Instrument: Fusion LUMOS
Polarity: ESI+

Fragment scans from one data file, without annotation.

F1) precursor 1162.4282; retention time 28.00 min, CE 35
#m/z|norm. int. %
366.1392|13
404.8300|3
512.1952|59
567.0927|4
605.2783|3
658.2542|100
803.2913|35
804.3116|64
1000.3715|6
1113.5588|3

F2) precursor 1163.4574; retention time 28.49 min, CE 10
#m/z|norm. int. %
204.0867|10
350.1449|4
366.1382|10
512.1974|43
513.2002|7
658.2544|100
659.2578|50
804.3120|34
805.3167|23

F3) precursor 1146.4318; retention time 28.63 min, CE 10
#m/z|norm. int. %
153.8069|5
182.1016|6
194.9685|7
204.0867|22
229.2225|7
266.0519|8
350.1453|10
366.1400|11
512.1980|48
658.2539|100
659.2586|35
804.3125|52
805.3118|11
848.8901|8

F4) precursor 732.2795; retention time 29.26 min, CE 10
#m/z|norm. int. %
168.0653|4
204.0868|7
366.1392|64
367.1429|19
528.1919|4
529.1963|2
732.2742|100

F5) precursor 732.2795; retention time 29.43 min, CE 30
#m/z|norm. int. %
168.0658|96
169.0691|19
186.0764|51
187.0801|10
204.0869|100
205.0907|19
366.1396|41
367.1437|15

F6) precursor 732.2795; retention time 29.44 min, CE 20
#m/z|norm. int. %
168.0657|28
169.0692|5
186.0763|11
204.0869|49
205.0902|9
366.1396|100
367.1431|44
368.1454|6
732.2742|9

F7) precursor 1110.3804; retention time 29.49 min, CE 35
#m/z|norm. int. %
204.0861|24
274.0912|14
292.1018|30
366.1383|32
367.1415|8
454.1540|18
495.1804|86
496.1839|36
528.1900|7
657.2328|100
658.2360|63
659.2383|7
819.2849|26
820.2885|25
948.3273|45
949.3306|61
950.3329|10
1110.3802|97

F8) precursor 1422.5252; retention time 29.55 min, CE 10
#m/z|norm. int. %
366.1390|12
715.2752|100
716.2798|15
1422.5203|9

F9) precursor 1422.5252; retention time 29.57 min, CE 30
#m/z|norm. int. %
168.0654|25
186.0761|37
204.0865|100
366.1396|21

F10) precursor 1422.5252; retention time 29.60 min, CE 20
#m/z|norm. int. %
168.0654|5
186.0757|20
204.0864|100
350.1453|4
366.1389|80
512.1967|21
569.2195|23
715.2755|100
716.2808|9

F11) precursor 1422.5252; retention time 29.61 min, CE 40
#m/z|norm. int. %
168.0655|33
186.0762|93
204.0866|100

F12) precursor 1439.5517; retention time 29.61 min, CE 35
#m/z|norm. int. %
715.2748|100

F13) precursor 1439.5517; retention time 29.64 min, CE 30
#m/z|norm. int. %
186.0759|15
204.0867|100
366.1401|30

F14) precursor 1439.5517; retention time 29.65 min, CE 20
#m/z|norm. int. %
204.0865|12
366.1392|57
715.2769|100

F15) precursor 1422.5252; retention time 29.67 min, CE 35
#m/z|norm. int. %
715.2761|100
716.2797|8

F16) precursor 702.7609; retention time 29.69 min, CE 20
#m/z|norm. int. %
168.0653|5
204.0865|90
274.0919|10
292.1023|9
366.1395|100
407.1657|54
495.1815|43
657.2324|73
698.2598|40

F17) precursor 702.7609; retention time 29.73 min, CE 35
#m/z|norm. int. %
657.2341|100
698.2614|46

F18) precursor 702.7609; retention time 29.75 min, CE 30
#m/z|norm. int. %
168.0655|33
186.0760|31
204.0866|100
274.0919|40
366.1397|34

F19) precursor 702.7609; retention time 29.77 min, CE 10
#m/z|norm. int. %
366.1387|6
407.1657|12
657.2335|100
658.2372|8
698.2598|31

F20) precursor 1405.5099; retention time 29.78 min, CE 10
#m/z|norm. int. %
166.0746|4
181.8801|4
271.0297|4
273.0997|5
366.1395|11
407.1669|9
518.7000|5
642.6625|5
657.2336|36
658.2387|17
685.8313|5
698.2618|100
699.2651|51
999.3468|3
1040.3792|6
1405.4983|11

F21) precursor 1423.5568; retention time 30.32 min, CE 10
#m/z|norm. int. %
366.1392|7
407.1660|27
512.1978|43
513.2024|3
553.2234|30
658.2563|9
749.2867|5
877.3257|3
895.3381|5
1260.4791|5
1303.3835|4
1387.4840|100
1388.4857|51
1389.4941|8
1390.4966|3
1401.9575|3
1406.5295|87
1407.5298|33

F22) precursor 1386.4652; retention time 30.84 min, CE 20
#m/z|norm. int. %
1095.3684|100
1096.3716|28
1386.4650|24

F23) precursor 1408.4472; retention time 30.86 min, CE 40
#m/z|norm. int. %
336.0668|68
975.3247|100
1035.3458|47
1095.3702|92

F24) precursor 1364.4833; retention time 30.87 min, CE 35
#m/z|norm. int. %
657.2352|100
658.2380|18
999.3521|10

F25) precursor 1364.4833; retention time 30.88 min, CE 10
#m/z|norm. int. %
366.1388|17
657.2334|100
658.2367|14
999.3477|23
1000.3552|5
1364.4811|13

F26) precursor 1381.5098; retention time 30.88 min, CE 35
#m/z|norm. int. %
657.2343|100
999.3505|18

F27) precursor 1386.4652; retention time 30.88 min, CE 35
#m/z|norm. int. %
1095.3700|100
1096.3712|27

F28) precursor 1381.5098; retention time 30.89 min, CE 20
#m/z|norm. int. %
204.0869|14
366.1387|78
657.2337|100
658.2394|14

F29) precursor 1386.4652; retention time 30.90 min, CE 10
#m/z|norm. int. %
1095.3685|7
1386.4612|100

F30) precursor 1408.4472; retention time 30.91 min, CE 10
#m/z|norm. int. %
1408.4474|100

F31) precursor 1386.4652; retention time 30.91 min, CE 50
#m/z|norm. int. %
365.1051|19
388.1216|100
550.1747|50
568.1851|31
670.2162|21
730.2359|73

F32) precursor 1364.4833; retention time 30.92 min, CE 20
#m/z|norm. int. %
168.0653|10
186.0760|3
204.0865|37
274.0915|9
292.1026|10
366.1389|100
367.1423|8
657.2341|57
658.2379|9

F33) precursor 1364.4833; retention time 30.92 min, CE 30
#m/z|norm. int. %
167.0342|3
168.0654|60
186.0763|29
204.0865|100
274.0919|50
292.1029|15
366.1391|63

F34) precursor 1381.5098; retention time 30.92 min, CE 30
#m/z|norm. int. %
168.0654|41
204.0863|100
274.0923|40
366.1398|100

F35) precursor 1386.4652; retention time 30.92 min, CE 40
#m/z|norm. int. %
388.1216|14
550.1753|7
730.2393|70
1095.3713|100
1096.3723|26

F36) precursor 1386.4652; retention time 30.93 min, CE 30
#m/z|norm. int. %
730.2401|6
1095.3688|100
1096.3723|28

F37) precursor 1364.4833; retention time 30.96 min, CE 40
#m/z|norm. int. %
167.0338|22
168.0654|100
179.0342|15
186.0761|65
197.0447|21
204.0866|98
274.0920|47
292.1042|8
366.1399|8

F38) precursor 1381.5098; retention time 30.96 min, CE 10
#m/z|norm. int. %
657.2338|92
999.3517|42
1364.4824|100
1365.4850|44

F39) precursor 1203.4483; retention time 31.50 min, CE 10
#m/z|norm. int. %
204.0867|4
350.1442|8
366.1392|86
367.1426|8
512.1971|100
513.2001|13
658.2546|3
692.2608|3
708.2562|8
836.3024|4
854.3132|22
855.3157|5
1203.4492|11

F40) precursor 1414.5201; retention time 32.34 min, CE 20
#m/z|norm. int. %
204.0863|7
528.1915|100
529.1957|10

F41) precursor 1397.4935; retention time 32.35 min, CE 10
#m/z|norm. int. %
528.1921|100
529.1960|11
1397.4915|26

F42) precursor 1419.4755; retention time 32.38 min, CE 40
#m/z|norm. int. %
550.1744|33
568.1883|8
730.2399|29
892.2904|100
1257.4210|12
1419.4670|99

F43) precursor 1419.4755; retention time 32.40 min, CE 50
#m/z|norm. int. %
388.1223|100
550.1746|93
568.1870|29
712.2284|29
730.2380|73
892.2923|19

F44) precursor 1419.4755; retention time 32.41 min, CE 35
#m/z|norm. int. %
550.1758|8
712.2282|4
730.2383|14
892.2902|100
893.2927|23
1095.3718|18
1239.4160|9
1257.4243|59
1258.4254|16
1359.4554|23

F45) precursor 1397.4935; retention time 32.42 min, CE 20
#m/z|norm. int. %
168.0653|11
186.0756|6
204.0865|19
366.1385|7
528.1914|100
529.1949|11

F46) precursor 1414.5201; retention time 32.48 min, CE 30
#m/z|norm. int. %
168.0658|100
186.0761|67
204.0870|100
528.1947|95

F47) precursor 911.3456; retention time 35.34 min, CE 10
#m/z|norm. int. %
178.2307|8
204.0863|17
366.1392|100
367.1422|14
528.1935|6
546.2037|3
569.2199|3
708.2535|20
709.2582|6
731.2734|19
732.2746|7
821.3043|3
850.7660|6

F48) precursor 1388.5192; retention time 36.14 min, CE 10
#m/z|norm. int. %
204.0865|2
366.1393|17
367.1424|2
512.1971|20
513.1998|4
658.2542|5
659.2594|1
674.2496|1
731.2713|6
732.2741|1
877.3290|13
878.3319|6
1023.3864|4
1024.3905|2
1227.4662|1
1242.4633|5
1243.4640|3
1388.5189|100

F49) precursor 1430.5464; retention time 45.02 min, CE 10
#m/z|norm. int. %
363.0745|4
366.1393|100
367.1439|5
512.1972|69
513.1993|8
538.5142|4
622.4930|4
634.3014|4
708.2563|6
731.2719|4
877.3341|10
1096.4055|4
1242.4642|28
1256.1511|4
1397.6160|4
1413.5162|4
1414.0175|16
1414.5306|5
